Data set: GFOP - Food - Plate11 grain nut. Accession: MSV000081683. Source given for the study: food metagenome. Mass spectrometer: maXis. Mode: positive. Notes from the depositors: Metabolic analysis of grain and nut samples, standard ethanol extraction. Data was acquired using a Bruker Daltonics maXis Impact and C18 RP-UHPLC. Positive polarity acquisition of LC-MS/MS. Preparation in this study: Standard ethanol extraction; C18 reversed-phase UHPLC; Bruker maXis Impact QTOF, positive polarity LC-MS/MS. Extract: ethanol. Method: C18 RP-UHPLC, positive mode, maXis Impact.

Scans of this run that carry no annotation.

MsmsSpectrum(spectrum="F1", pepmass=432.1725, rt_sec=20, productMz=[90.0564,127.0381,136.0623,137.0648,140.0810,191.0418,200.0429,268.1026,279.0384,302.1343], rel=[22,13,100,15,15,14,14,14,15,13])

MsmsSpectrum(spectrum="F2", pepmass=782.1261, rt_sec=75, productMz=[144.0803,145.0824,159.0636,161.1064,162.1063,622.0263,623.0424], rel=[100,11,8,26,4,21,4])

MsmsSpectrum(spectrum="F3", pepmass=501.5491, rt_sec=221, productMz=[146.0619,175.0861,176.0929,186.0590,204.0335,204.0657,205.0666,221.0941,293.1273,339.1364], rel=[6,24,9,10,7,100,8,23,29,18])

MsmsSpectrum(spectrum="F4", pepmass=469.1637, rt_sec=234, productMz=[130.0649,131.0696,133.0324,150.0587,172.0764,213.1015,259.1057,261.1053,292.1177,307.1127], rel=[100,11,11,24,53,20,14,7,9,10])

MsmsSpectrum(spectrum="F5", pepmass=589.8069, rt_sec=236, productMz=[136.0760,171.1125,202.0884,217.0844,237.1328,265.1180,293.1121,368.2290,385.2570,498.3394], rel=[100,7,7,6,6,33,16,13,16,12])

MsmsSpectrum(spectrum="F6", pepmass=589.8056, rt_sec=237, productMz=[136.0761,137.0793,145.0980,265.1177,266.1212,293.1120,294.1192,368.2251,385.2593,394.1618], rel=[100,15,10,38,13,27,8,16,17,9])

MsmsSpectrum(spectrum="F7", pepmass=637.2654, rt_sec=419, productMz=[188.0915,335.0049,339.2907,449.1960,457.2045,457.7003,475.2137,476.2128,493.2202,637.2680], rel=[5,5,11,4,16,6,100,18,7,46])

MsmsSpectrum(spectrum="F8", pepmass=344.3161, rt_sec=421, productMz=[184.0722,195.0817,223.0743,252.2720,254.2846,264.2675,270.2809,282.2787,283.2843,300.2910], rel=[14,10,33,19,16,15,39,100,18,49])

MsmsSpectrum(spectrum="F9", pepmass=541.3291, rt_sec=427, productMz=[104.1080,146.9811,164.9932,184.0735,240.0962,339.2889,340.2912,485.2621,486.2697,539.3160], rel=[18,95,13,19,20,100,15,69,12,78])

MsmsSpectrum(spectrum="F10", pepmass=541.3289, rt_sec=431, productMz=[104.1070,146.9820,184.0731,339.2895,475.2135,485.2636,486.2668,504.3463,511.7904,541.3287], rel=[45,15,6,20,7,100,17,14,7,12])

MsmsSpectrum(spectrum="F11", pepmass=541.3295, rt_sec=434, productMz=[104.1073,146.9826,184.0746,337.2055,339.2892,485.2633,486.2687,504.3442,539.3174,541.3271], rel=[59,18,16,8,29,83,15,11,100,16])

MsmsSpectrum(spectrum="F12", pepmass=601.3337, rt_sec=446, productMz=[155.0113,261.0352,301.1472,335.0763,341.3052,342.3087,343.3097,421.2703], rel=[11,5,4,5,100,21,3,3])

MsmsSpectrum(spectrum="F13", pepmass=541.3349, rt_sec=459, productMz=[104.1078,158.9980,184.0701,313.2733,341.3086,487.2826,506.2819,506.3463,513.8066,541.3348], rel=[8,2,4,6,4,13,2,3,3,100])

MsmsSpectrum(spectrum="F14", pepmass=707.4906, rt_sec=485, productMz=[184.0731,247.2064,248.2098,291.2333,705.4968,707.4930], rel=[10,2,2,3,3,100])

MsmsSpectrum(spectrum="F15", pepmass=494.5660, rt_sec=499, productMz=[184.0694,251.0519,270.3179,307.1124,363.1733,419.2365,441.2179,491.3047,492.5578,494.5673], rel=[4,4,3,10,10,5,6,3,3,100])

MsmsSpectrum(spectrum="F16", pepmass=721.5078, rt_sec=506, productMz=[184.0727,308.2951,535.4018,577.5196,578.5185,579.5214,621.4773,622.4796,719.4489,721.5045], rel=[16,5,4,39,22,4,6,5,5,100])

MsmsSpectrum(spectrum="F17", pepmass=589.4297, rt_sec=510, productMz=[411.3621,412.3678,506.3498,558.0122,587.5521,589.4291], rel=[10,4,1,2,1,100])

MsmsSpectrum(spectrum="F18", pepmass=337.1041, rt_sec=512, productMz=[70.0666,115.0842,146.0950,172.1114,211.1428,271.1781,288.2047], rel=[56,55,45,70,41,68,100])

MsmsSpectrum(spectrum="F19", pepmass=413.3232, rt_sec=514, productMz=[125.0012,163.0162,317.1756,335.1865,336.1919,337.2040,338.2087,339.2150,359.2461,413.3225], rel=[3,3,4,9,3,14,3,4,3,100])

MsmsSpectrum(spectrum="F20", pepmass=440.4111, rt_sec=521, productMz=[132.0451,132.0798,159.0919,160.0748,161.0786,177.1038,280.2613,298.2762,299.2753,440.4054], rel=[12,11,58,100,11,38,27,28,9,10])

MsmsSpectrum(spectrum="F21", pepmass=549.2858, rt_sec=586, productMz=[109.1009,119.0826,133.1007,145.0975,175.1455,183.1183,211.1470,521.2850,546.4673,549.2849], rel=[7,11,9,14,6,7,8,7,5,100])

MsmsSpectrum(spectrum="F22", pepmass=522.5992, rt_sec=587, productMz=[184.0740,362.2003,520.5776,522.5958], rel=[8,2,12,100])

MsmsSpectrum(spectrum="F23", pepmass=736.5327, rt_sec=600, productMz=[184.0728,185.0755,592.5007,734.5670,736.5333], rel=[30,1,1,3,100])

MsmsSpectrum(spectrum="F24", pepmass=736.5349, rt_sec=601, productMz=[184.0730,185.0752,592.5019,733.5220,734.5682,736.5330], rel=[25,2,3,1,2,100])

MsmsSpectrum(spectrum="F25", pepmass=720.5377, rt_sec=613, productMz=[262.2547,537.5077,540.4881,576.5089,577.5227,578.5158,599.5057,720.5386], rel=[1,1,1,1,3,2,1,100])

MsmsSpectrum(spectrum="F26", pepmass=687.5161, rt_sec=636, productMz=[123.1194,211.2002,263.2390,351.2505,407.2769,547.4726,548.4765,549.4830,685.4305,687.5166], rel=[4,4,4,10,7,59,20,4,4,100])

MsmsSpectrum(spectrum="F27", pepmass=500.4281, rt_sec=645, productMz=[130.0671,132.0788,148.0736,159.0923,160.0754,161.0792,177.1021,178.1052,481.4169,482.4185], rel=[12,8,5,80,100,16,49,7,18,9])

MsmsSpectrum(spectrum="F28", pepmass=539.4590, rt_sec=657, productMz=[159.0916,160.0755,161.0783,177.1016,178.1017,264.2676,282.2789,521.4500,537.2531,539.4578], rel=[62,100,13,45,9,9,44,16,12,18])

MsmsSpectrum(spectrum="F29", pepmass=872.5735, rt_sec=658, productMz=[87.0434,184.0750,475.2856,575.5065,591.3721,649.4061,707.4537,765.4963,823.5508,872.5751], rel=[3,6,3,13,3,2,3,2,2,100])

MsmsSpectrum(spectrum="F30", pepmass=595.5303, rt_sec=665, productMz=[95.0849,123.1177,239.2393,265.2564,313.2713,314.2748,339.2909,340.2926,577.5202,578.5229], rel=[11,11,11,10,78,19,100,23,31,13])

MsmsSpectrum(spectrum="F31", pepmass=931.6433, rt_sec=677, productMz=[87.0452,157.1208,591.3651,603.5391,604.5360,649.4088,707.4531,765.5021,929.1517,931.6354], rel=[3,2,3,7,6,3,4,2,5,100])

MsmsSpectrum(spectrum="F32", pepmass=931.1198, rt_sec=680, productMz=[200.1243,359.2091,591.3726,603.5332,604.5455,649.4103,707.4557,928.6401,931.1176], rel=[3,2,3,5,2,4,3,2,100])

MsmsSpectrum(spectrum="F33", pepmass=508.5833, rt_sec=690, productMz=[282.2827,505.3230,508.5831], rel=[4,4,100])

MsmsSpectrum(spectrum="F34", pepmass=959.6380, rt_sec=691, productMz=[244.1654,475.2921,603.5372,604.5414,605.5510,707.4568,957.1642,959.6393], rel=[3,4,15,14,4,3,3,100])

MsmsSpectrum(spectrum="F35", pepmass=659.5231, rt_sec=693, productMz=[321.2444,659.5218], rel=[3,100])

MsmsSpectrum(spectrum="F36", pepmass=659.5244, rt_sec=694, productMz=[321.2426,339.2889,659.5218], rel=[9,7,100])

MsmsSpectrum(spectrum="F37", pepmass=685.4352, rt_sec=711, productMz=[552.3250,685.4348], rel=[1,100])

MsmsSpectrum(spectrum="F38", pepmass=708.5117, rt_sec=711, productMz=[439.2038,495.2667,496.2696,551.3273,552.3326,607.3900,608.3958,609.4017,663.4567,664.4577], rel=[11,71,21,83,30,100,48,10,86,39])

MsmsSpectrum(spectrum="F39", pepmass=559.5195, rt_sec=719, productMz=[515.3183,559.5172], rel=[2,100])

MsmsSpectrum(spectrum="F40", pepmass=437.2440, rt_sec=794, productMz=[136.9308,154.9424,172.9522,190.9628,210.9692,228.9774,246.9897,298.9842,316.9958,335.0067], rel=[65,76,82,100,34,48,27,31,100,48])
